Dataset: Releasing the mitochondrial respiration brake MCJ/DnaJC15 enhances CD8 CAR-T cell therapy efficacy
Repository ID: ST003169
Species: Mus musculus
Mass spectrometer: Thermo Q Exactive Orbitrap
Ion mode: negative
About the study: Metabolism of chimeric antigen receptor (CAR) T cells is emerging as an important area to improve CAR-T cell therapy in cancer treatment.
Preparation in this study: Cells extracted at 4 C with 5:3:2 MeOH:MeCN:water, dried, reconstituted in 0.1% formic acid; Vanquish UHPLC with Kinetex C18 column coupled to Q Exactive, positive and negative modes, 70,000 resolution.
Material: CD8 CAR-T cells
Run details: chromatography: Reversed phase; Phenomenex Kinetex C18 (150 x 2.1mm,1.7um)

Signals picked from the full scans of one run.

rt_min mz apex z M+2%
2.53 473.385 6.5e5 - -
2.54 116.929 4.8e7 - -
2.54 118.927 1.1e6 - -
2.56 118.927 1.5e6 - -
2.56 117.929 5.5e6 - -
2.56 114.934 2.6e6 - -
2.56 265.148 1.2e6 - -
2.58 116.929 4.7e7 - -
2.60 118.927 1.4e6 - -
2.61 145.963 1.9e6 - -
2.62 136.892 8.1e5 - -
2.63 145.963 1.6e6 - -
2.64 71.014 2.3e6 - -
2.64 534.409 1.4e6 - -
2.65 158.939 2.9e6 - -
2.65 114.934 2.4e6 - -
2.66 118.927 1.3e6 - -
2.67 158.939 3.0e6 - -
2.67 118.927 1.3e6 - -
2.67 116.929 4.1e7 - -
2.67 145.963 1.7e6 - -
2.68 112.986 7.3e5 - -
2.69 533.406 4.6e6 - -
2.69 536.381 1.4e6 1 -
2.70 145.963 1.7e6 - -
2.72 227.202 3.8e6 - -
2.72 158.939 2.9e6 - -
2.72 71.014 2.0e6 - -
2.74 145.963 1.8e6 - -
2.74 227.202 4.0e6 1 -
2.74 557.497 2.2e6 1 3
2.75 118.927 1.1e6 - -
2.75 116.929 4.4e7 - -
2.75 145.963 1.6e6 - -
2.78 116.929 4.4e7 1 3
2.78 158.939 3.1e6 - -
2.78 253.217 2.0e6 1 -
2.78 583.513 8.7e5 1 -
2.79 145.963 1.7e6 - -
2.81 158.939 3.3e6 - -
